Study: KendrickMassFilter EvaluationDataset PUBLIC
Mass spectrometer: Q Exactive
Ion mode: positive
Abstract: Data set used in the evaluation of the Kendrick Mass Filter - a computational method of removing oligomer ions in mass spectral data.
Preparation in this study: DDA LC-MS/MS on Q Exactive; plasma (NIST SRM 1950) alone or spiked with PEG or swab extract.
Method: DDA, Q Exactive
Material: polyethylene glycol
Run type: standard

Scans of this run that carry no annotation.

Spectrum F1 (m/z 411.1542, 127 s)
163.0283 56
189.0431 55
207.0541 154
233.0697 168
251.0800 99
277.0960 158
321.1209 118
365.1487 999
366.1517 104

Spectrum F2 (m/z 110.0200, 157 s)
56.9653 52
77.9989 48
79.0181 66
87.0042 999
88.0042 45
88.0232 45
96.0093 123

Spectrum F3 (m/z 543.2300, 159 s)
163.0278 96
189.0429 58
207.0541 167
233.0699 250
251.0802 159
277.0955 247
303.1112 59
321.1221 65
453.2009 82
497.2272 999
498.2301 121

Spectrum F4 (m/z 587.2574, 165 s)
163.0279 206
181.0383 41
189.0433 151
207.0542 370
233.0697 524
251.0804 346
259.0853 72
277.0956 443
303.1108 96
321.1221 175
347.1381 80
365.1470 59
391.1647 40
453.2011 43
497.2256 100
541.2532 999
542.2560 170

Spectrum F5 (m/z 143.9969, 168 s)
56.9653 121
70.0129 136
79.0181 964
84.9598 999
85.0398 42
88.0232 701
97.0076 64
102.9703 297
120.0236 79
120.9809 150
121.9662 212
122.0193 410

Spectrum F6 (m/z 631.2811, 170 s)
163.0279 256
189.0434 172
207.0540 499
233.0699 555
251.0800 313
259.0847 74
277.0962 453
303.1112 82
321.1211 225
347.1384 98
365.1484 105
541.2540 83
585.2806 999
586.2832 120

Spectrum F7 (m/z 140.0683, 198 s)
56.9653 919
74.0967 647
97.9911 57
98.9841 49
114.0889 60
116.0020 47
116.9653 160
116.9724 76
140.0684 999

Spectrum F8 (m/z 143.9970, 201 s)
56.9653 94
70.0129 107
79.0181 999
84.9599 481
85.0398 42
88.0233 707
97.0286 41
102.9704 123
120.0237 42
120.9809 65
121.9663 159
122.0194 222

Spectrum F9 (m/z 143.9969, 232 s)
56.9653 95
70.0129 128
79.0181 999
84.9598 227
88.0232 665
97.0285 44
102.9703 63
121.9662 114
122.0193 130

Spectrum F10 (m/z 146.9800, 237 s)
61.0401 80
64.9275 135
84.9599 120
87.0191 175
97.0076 59
104.0453 215
105.9537 66
122.0189 90
123.9644 999
124.0150 537
130.0246 65
142.0256 78

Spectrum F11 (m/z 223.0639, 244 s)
57.0704 75
113.9635 102
131.9742 55
141.9588 85
149.0235 999
155.9747 209
156.9828 71
159.9702 109
176.9805 47
177.9566 144
200.9719 134
223.0639 143

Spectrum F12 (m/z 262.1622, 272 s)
90.9769 73
91.0545 150
95.0163 50
203.1254 999
204.1269 83
239.1467 214

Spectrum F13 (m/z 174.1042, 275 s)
56.9653 55
84.9599 140
87.0442 41
92.9005 51
99.0034 118
113.9637 112
122.0193 664
132.0036 136
133.9269 99
148.9769 56
149.9401 86
150.0143 999
151.9380 294
174.1029 53

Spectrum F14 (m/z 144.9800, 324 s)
62.9295 182
81.0145 90
84.9598 84
85.0398 81
90.0197 86
103.9557 94
104.0454 53
121.9663 999
122.0193 200
144.9824 41

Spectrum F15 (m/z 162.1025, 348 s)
50.0497 45
53.0609 45
84.9598 67
105.0336 77
109.0048 108
111.9683 54
116.9658 98
132.9905 71
139.9823 446
140.0300 65
162.1026 999

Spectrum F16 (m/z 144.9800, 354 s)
62.9295 163
81.0145 93
84.9598 49
85.0398 112
90.0196 71
103.9556 92
104.0455 54
121.9662 999
122.0193 109
144.9821 59

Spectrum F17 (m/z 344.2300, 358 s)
59.5131 54
66.7457 60
89.0598 999
96.6234 63
98.4825 64
124.3669 73
133.0858 835
169.3194 78
261.5115 65
327.2018 262

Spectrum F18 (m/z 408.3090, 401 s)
57.0706 85
81.0188 350
86.0966 111
90.9767 62
94.0264 268
152.0761 44
184.0735 999
225.8225 49
250.1778 213
264.2683 420

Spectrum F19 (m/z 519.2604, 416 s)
59.0496 71
87.0443 126
89.0601 59
140.0427 54
185.0206 60
241.9481 54
354.8922 58
453.4037 57
519.2613 999

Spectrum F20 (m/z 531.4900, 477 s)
54.0795 36
90.9768 183
93.9857 42
158.9648 109
185.1693 44
200.0375 54
226.9505 44
258.9700 46
398.0824 47
531.4875 999

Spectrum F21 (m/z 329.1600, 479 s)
124.0871 233
165.1136 205
207.1237 125
268.1753 65
283.1505 77
329.1574 999

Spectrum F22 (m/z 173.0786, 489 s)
90.9033 62
130.0612 802
131.0647 75
149.9404 155
173.0788 999

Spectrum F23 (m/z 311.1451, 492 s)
57.0704 51
71.0860 47
90.9767 254
107.9669 184
158.9644 56
184.8892 139
270.2789 999

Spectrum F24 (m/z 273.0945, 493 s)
53.0219 40
99.0200 41
124.0878 58
149.0710 58
209.1210 46
230.1404 999
231.1228 419
231.1436 252
232.1273 87
243.8996 52
273.0935 435

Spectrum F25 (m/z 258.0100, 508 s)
80.9480 161
87.9771 999
90.9767 45
104.0083 702
105.0037 247
147.0140 147
148.0096 153
190.0205 169

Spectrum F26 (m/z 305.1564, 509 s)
69.9885 17
76.0431 15
90.9767 237
116.9736 19
131.9075 20
150.9285 16
170.0302 193
305.1566 999

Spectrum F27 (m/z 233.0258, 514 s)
83.0606 61
87.9771 490
104.0083 999
105.0038 390
147.0141 138
150.0665 187

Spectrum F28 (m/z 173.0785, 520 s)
130.0612 783
131.0651 34
173.0787 999

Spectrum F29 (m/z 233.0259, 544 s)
87.9772 567
102.9784 66
104.0083 999
105.0037 337
147.0143 258

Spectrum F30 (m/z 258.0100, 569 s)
87.9771 999
104.0082 678
105.0037 100
147.0146 192
157.0167 46
190.0195 94
